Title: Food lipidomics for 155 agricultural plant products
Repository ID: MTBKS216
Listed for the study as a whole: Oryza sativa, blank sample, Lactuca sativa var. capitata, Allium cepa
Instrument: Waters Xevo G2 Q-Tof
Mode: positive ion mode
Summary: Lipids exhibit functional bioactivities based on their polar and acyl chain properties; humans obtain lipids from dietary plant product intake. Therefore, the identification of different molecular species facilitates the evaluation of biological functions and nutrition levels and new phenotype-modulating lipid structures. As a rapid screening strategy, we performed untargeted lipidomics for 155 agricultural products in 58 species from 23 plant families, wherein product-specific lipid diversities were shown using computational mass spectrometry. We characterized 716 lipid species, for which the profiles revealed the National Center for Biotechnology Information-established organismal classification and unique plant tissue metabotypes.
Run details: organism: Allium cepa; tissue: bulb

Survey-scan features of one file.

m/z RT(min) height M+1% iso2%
170.129 1.28 6.6e2 - -
265.140 1.29 5.0e2 - -
203.055 1.29 4.8e2 - -
167.029 1.29 3.2e2 - -
468.385 1.29 3.1e2 - -
150.025 1.29 3.8e2 - -
226.968 1.29 2.8e2 - -
205.085 1.30 7.8e2 - -
267.168 1.31 4.8e2 - -
463.003 1.31 6.4e2 - -
494.955 1.31 4.5e2 - -
372.992 1.31 4.4e2 - -
209.083 1.31 4.5e2 - -
190.950 1.31 4.4e2 - -
146.978 1.31 2.9e2 - -
210.978 1.32 4.1e2 - -
210.974 1.32 6.5e2 - -
176.982 1.32 3.6e2 - -
129.033 1.33 5.9e2 - -
175.078 1.33 3.2e2 - -
267.009 1.34 4.3e2 - -
115.074 1.35 3.7e2 - -
168.927 1.35 3.2e2 - -
316.323 1.35 6.6e2 - -
233.011 1.35 2.8e2 - -
171.149 1.36 3.9e2 - -
205.073 1.36 3.5e2 - -
129.038 1.36 4.2e2 - -
147.931 1.36 8.6e2 - -
131.053 1.36 6.3e2 - -
688.479 1.36 3.2e2 - -
343.306 1.37 4.9e2 - -
582.974 1.37 3.0e2 - -
538.922 1.37 8.6e2 - -
492.950 1.38 5.8e2 - -
118.089 1.38 5.1e2 - -
298.978 1.39 3.7e2 - -
537.918 1.39 3.3e2 - -
170.133 1.39 4.9e2 - -
155.975 1.39 4.1e2 - -
332.319 1.39 2.9e2 - -
339.012 1.40 3.3e2 - -
197.001 1.40 5.9e2 - -
199.167 1.40 3.0e2 - -
113.043 1.41 8.1e2 - -
170.126 1.41 6.7e2 - -
131.049 1.41 6.4e2 - -
176.985 1.41 2.8e2 - -
147.030 1.42 5.2e2 - -
397.043 1.42 4.2e2 - -
494.939 1.42 6.2e2 - -
298.972 1.42 4.6e2 - -
171.150 1.42 4.0e2 - -
340.284 1.43 7.9e2 30 -
269.004 1.44 2.9e2 - -
537.921 1.44 7.7e2 - -
145.015 1.44 6.8e2 - -
411.000 1.44 2.9e2 - -
450.997 1.45 3.7e2 - -
129.037 1.45 3.1e2 - -
300.970 1.46 3.2e2 - -
317.289 1.47 8.1e2 - -
298.281 1.47 7.7e2 - -
298.266 1.47 4.3e2 - -
149.022 1.47 3.7e2 - -
300.284 1.47 2.9e2 - -
330.942 1.48 3.8e2 - -
176.991 1.49 3.2e2 - -
170.130 1.50 6.3e2 - -
298.274 1.51 9.5e2 - -
537.911 1.51 6.2e2 - -
145.018 1.52 2.9e2 - -
492.956 1.52 6.4e2 - -
147.935 1.52 6.1e2 - -
235.029 1.54 5.9e2 - -
149.026 1.54 5.0e2 - -
197.003 1.54 3.9e2 - -
582.961 1.54 6.6e2 - -
182.982 1.54 4.1e2 - -
269.000 1.54 3.2e2 - -
129.033 1.55 3.9e2 - -
504.337 1.55 2.9e2 - -
492.933 1.55 6.3e2 - -
136.954 1.55 4.3e2 - -
149.023 1.56 4.2e2 - -
536.986 1.56 4.1e2 - -
493.964 1.56 3.9e2 - -
255.232 1.56 3.2e2 - -
494.958 1.56 3.1e2 - -
144.983 1.56 6.0e2 - -
330.939 1.56 4.5e2 - -
492.941 1.57 9.4e2 - -
282.976 1.57 3.1e2 - -
251.007 1.57 3.0e2 - -
235.033 1.58 4.3e2 - -
175.080 1.58 3.8e2 - -
504.347 1.58 3.4e2 - -
199.171 1.58 3.1e2 - -
580.966 1.58 2.7e2 - -
113.044 1.59 8.4e2 - -
144.979 1.59 6.1e2 - -
118.087 1.59 3.8e2 - -
330.299 1.59 7.0e2 - -
580.954 1.59 3.9e2 - -
139.040 1.59 5.0e2 - -
190.961 1.60 6.4e2 - -
197.002 1.60 3.4e2 - -
113.041 1.60 6.5e2 - -
136.951 1.60 3.6e2 - -
584.954 1.60 3.3e2 - -
203.061 1.60 3.2e2 - -
182.984 1.61 6.2e2 - -
314.946 1.62 9.3e2 - -
319.293 1.62 7.4e2 - -
534.908 1.62 6.2e2 - -
582.954 1.62 5.4e2 - -
131.052 1.62 3.5e2 - -
330.285 1.64 3.5e2 - -
187.130 1.64 2.8e2 - -
129.039 1.66 5.6e2 - -
326.302 1.66 3.1e2 - -
188.959 1.67 4.8e2 - -
520.338 1.67 3.0e2 - -
577.084 1.68 4.0e2 - -
149.024 1.69 4.6e2 - -
536.931 1.69 4.0e2 - -
314.955 1.69 3.4e2 - -
118.085 1.69 3.1e2 - -
302.308 1.70 4.6e2 - -
688.491 1.70 4.5e2 - -
314.944 1.71 6.3e2 - -
580.965 1.71 3.7e2 - -
326.375 1.72 6.9e2 - -
582.951 1.72 5.8e2 - -
190.961 1.74 6.5e2 - -
171.145 1.74 5.5e2 - -
388.988 1.74 2.9e2 - -
144.980 1.75 3.2e2 - -
147.030 1.75 3.0e2 - -
170.130 1.75 8.1e2 - -
524.911 1.75 6.0e2 - -
129.104 1.75 3.4e2 - -
546.358 1.76 7.1e2 - -
113.043 1.76 7.1e2 - -
149.026 1.76 4.8e2 - -
830.628 1.76 3.9e2 - -
688.461 1.76 3.6e2 - -
603.404 1.77 5.0e2 26 -
568.898 1.77 4.9e2 - -
171.147 1.77 4.2e2 - -
136.956 1.77 4.1e2 - -
574.370 1.77 3.5e2 - -
203.058 1.77 3.2e2 - -
518.343 1.78 9.1e2 - -
570.910 1.78 8.0e2 - -
131.049 1.78 4.7e2 - -
333.309 1.78 4.7e2 - -
532.357 1.79 5.1e2 - -
182.985 1.79 4.5e2 - -
235.026 1.79 4.3e2 - -
620.403 1.79 3.2e2 - -
228.231 1.80 7.0e2 - -
688.493 1.80 4.6e2 - -
298.976 1.80 2.8e2 - -
197.005 1.80 2.8e2 - -
357.314 1.82 5.5e2 - -
228.234 1.82 7.5e2 - -
570.899 1.82 7.2e2 - -
357.325 1.82 6.4e2 - -
689.494 1.83 3.2e2 - -
188.961 1.83 8.6e2 - -
957.773 1.83 4.4e2 - -
146.982 1.83 3.8e2 - -
1277.063 1.83 3.1e2 - -
203.055 1.83 2.9e2 - -
958.286 1.84 3.9e2 - -
207.159 1.84 3.1e2 - -
190.953 1.84 6.5e2 - -
534.918 1.84 6.0e2 - -
492.942 1.84 4.1e2 - -
424.363 1.84 3.5e2 - -
339.004 1.85 3.9e2 - -
957.534 1.85 3.7e2 - -
1276.672 1.85 2.9e2 - -
1277.369 1.85 4.6e2 - -
536.912 1.86 6.4e2 - -
319.297 1.86 3.1e2 - -
144.984 1.86 4.8e2 - -
129.037 1.87 4.7e2 - -
170.130 1.87 4.7e2 - -
171.149 1.88 5.1e2 - -
391.289 1.89 2.9e2 - -
149.934 1.90 6.8e2 - -
300.293 1.90 6.1e2 - -
330.307 1.90 3.9e2 - -
136.955 1.90 3.9e2 - -
496.337 1.91 3.2e2 - -
267.006 1.93 5.8e2 - -
319.288 1.93 5.3e2 - -
196.998 1.93 3.1e2 - -
145.012 1.94 3.0e2 - -
382.321 1.94 3.6e2 - -
190.958 1.95 8.8e2 - -
188.957 1.95 7.7e2 - -
113.043 1.95 4.9e2 - -
131.052 1.95 4.5e2 - -
275.265 1.95 2.9e2 - -
149.931 1.96 8.1e2 - -
149.024 1.97 4.8e2 - -
282.967 1.97 4.7e2 - -
129.098 1.97 3.1e2 - -
139.047 1.97 3.1e2 - -
275.261 1.97 5.9e2 - -
203.058 1.97 4.4e2 - -
118.087 1.97 3.8e2 - -
353.270 1.98 5.6e2 - -
954.007 1.98 3.2e2 - -
954.028 1.98 5.3e2 - -
171.151 1.98 4.5e2 - -
1270.711 1.99 7.4e2 123 -
301.210 2.00 2.9e2 - -
953.786 2.00 8.3e2 80 -
1272.358 2.00 5.4e2 - -
1272.035 2.01 7.8e2 - -
300.292 2.01 4.7e2 - -
308.298 2.01 3.7e2 - -
188.955 2.02 4.3e2 - -
326.306 2.03 9.4e2 - -
285.225 2.04 3.0e2 - -
356.325 2.05 6.4e2 - -
710.482 2.06 3.1e2 - -
144.980 2.06 8.2e2 - -
170.128 2.06 8.0e2 - -
300.281 2.07 5.4e2 - -
336.325 2.08 7.0e2 - -
336.319 2.09 8.2e2 - -
113.044 2.10 3.8e2 - -
359.331 2.11 8.1e2 - -
354.297 2.11 6.0e2 - -
312.360 2.11 5.4e2 - -
171.148 2.11 3.4e2 - -
352.307 2.13 5.7e2 - -
188.962 2.13 5.6e2 - -
688.495 2.14 5.0e2 50 -
656.273 2.14 3.3e2 - -
1132.778 2.15 4.1e2 - -
199.164 2.15 2.8e2 - -
1133.770 2.16 6.7e2 - -
691.242 2.16 5.0e2 - -
604.340 2.16 3.3e2 - -
593.350 2.17 3.5e2 - -
344.313 2.19 5.0e2 - -
346.329 2.19 3.5e2 - -
391.282 2.21 4.0e2 - -
179.068 2.22 4.7e2 - -
337.279 2.22 3.7e2 - -
235.028 2.22 3.5e2 - -
386.355 2.24 3.4e2 - -
131.052 2.24 2.8e2 - -
317.263 2.26 7.1e2 - -
245.226 2.26 5.9e2 - -
170.127 2.26 5.7e2 - -
337.265 2.26 5.6e2 - -
149.024 2.26 5.2e2 - -
377.267 2.28 6.7e2 - -
185.116 2.28 6.7e2 - -
373.312 2.28 6.3e2 - -
337.231 2.28 5.8e2 - -
332.282 2.28 4.4e2 - -
714.495 2.28 3.2e2 - -
710.465 2.29 3.3e2 - -
170.131 2.32 5.8e2 - -
688.481 2.32 3.6e2 62 -
352.325 2.32 3.5e2 - -
118.084 2.32 5.6e2 - -
688.499 2.33 4.0e2 - -
1163.328 2.33 3.7e2 116 -
145.015 2.33 3.2e2 - -
300.292 2.33 5.4e2 - -
271.274 2.35 5.5e2 - -
568.380 2.35 3.1e2 - -
524.216 2.37 4.5e2 - -
144.985 2.37 4.1e2 - -
300.294 2.38 4.3e2 - -
371.105 2.38 3.2e2 - -
170.130 2.39 5.5e2 - -
416.325 2.39 3.5e2 - -
522.211 2.39 3.2e2 - -
147.928 2.40 7.2e2 - -
144.983 2.40 5.9e2 - -
580.404 2.40 9.0e2 - -
313.267 2.40 6.3e2 - -
171.145 2.41 3.8e2 - -
113.043 2.42 2.8e2 - -
267.001 2.42 4.1e2 - -
171.150 2.42 4.1e2 - -
713.497 2.42 3.0e2 - -
187.130 2.42 3.2e2 - -
169.085 2.43 3.6e2 - -
689.504 2.43 3.0e2 - -
494.190 2.43 4.1e2 - -
271.272 2.44 7.2e2 - -
354.337 2.44 4.9e2 - -
373.342 2.44 3.8e2 - -
690.518 2.45 3.4e2 - -
580.388 2.45 2.8e2 52 -
190.956 2.46 5.9e2 - -
170.132 2.46 5.0e2 - -
118.087 2.46 4.0e2 - -
144.983 2.47 4.0e2 - -
145.013 2.47 3.0e2 - -
371.096 2.47 2.9e2 - -
313.271 2.48 6.6e2 - -
241.203 2.48 4.8e2 - -
282.280 2.48 6.9e2 - -
149.021 2.48 3.6e2 - -
712.489 2.48 2.8e2 - -
601.425 2.48 5.1e2 - -
353.265 2.49 8.0e2 - -
568.390 2.49 4.2e2 - -
374.368 2.49 2.9e2 - -
336.323 2.49 5.4e2 - -
344.316 2.50 2.8e2 - -
313.275 2.50 7.0e2 18 -
688.492 2.51 5.9e2 - -
1157.667 2.51 4.6e2 204 -
316.283 2.51 4.1e2 - -
300.289 2.52 3.0e2 - -
357.297 2.52 2.9e2 - -
144.980 2.53 2.9e2 - -
199.167 2.53 4.7e2 - -
267.003 2.53 2.9e2 - -
414.309 2.54 9.2e2 - -
171.148 2.55 5.6e2 - -
602.435 2.55 3.3e2 - -
522.201 2.55 7.6e2 - -
190.955 2.56 8.4e2 - -
131.052 2.56 5.3e2 - -
688.483 2.56 3.8e2 - -
188.958 2.57 8.4e2 - -
400.387 2.57 6.1e2 - -
414.293 2.57 4.3e2 - -
710.462 2.57 2.9e2 - -
391.288 2.57 3.3e2 - -
144.983 2.58 4.6e2 - -
339.290 2.58 4.0e2 - -
357.302 2.58 9.4e2 23 -
170.129 2.59 6.0e2 - -
129.102 2.59 3.4e2 - -
520.194 2.59 4.4e2 - -
371.101 2.60 4.1e2 - -
147.929 2.60 7.4e2 - -
690.506 2.60 5.8e2 - -
241.203 2.60 3.3e2 - -
118.090 2.61 3.3e2 - -
328.318 2.61 8.3e2 - -
339.292 2.62 3.3e2 - -
567.381 2.62 4.5e2 - -
149.022 2.63 3.9e2 - -
412.378 2.63 3.4e2 - -
118.086 2.63 5.7e2 - -
712.503 2.63 2.8e2 - -
271.275 2.64 8.4e2 - -
342.313 2.64 2.7e2 - -
210.126 2.65 3.8e2 - -
600.437 2.66 3.9e2 - -
688.486 2.66 7.0e2 - -
149.937 2.66 3.9e2 - -
354.312 2.66 2.8e2 - -
188.955 2.66 7.1e2 - -
408.305 2.68 4.3e2 - -
241.204 2.68 4.2e2 - -
147.928 2.68 7.6e2 - -
689.494 2.68 4.1e2 - -
601.418 2.68 3.2e2 - -
199.169 2.68 3.1e2 - -
267.003 2.68 2.8e2 - -
567.389 2.69 7.5e2 - -
188.960 2.69 7.2e2 - -
173.133 2.69 5.0e2 - -
190.959 2.69 8.6e2 - -
226.182 2.69 6.6e2 - -
175.148 2.69 6.5e2 - -
211.170 2.70 9.7e2 - -
444.378 2.70 5.4e2 - -
271.220 2.70 4.8e2 - -
688.498 2.70 4.5e2 - -
712.487 2.70 4.0e2 - -
244.192 2.70 5.3e2 - -
567.373 2.70 4.8e2 - -
209.153 2.71 4.0e2 - -
671.452 2.72 3.6e2 - -
171.146 2.72 5.3e2 - -
170.127 2.72 4.1e2 - -
190.956 2.73 6.3e2 - -
329.321 2.73 2.8e2 - -
149.020 2.73 2.9e2 - -
188.959 2.74 7.9e2 - -
338.342 2.74 3.1e2 - -
193.152 2.74 3.1e2 - -
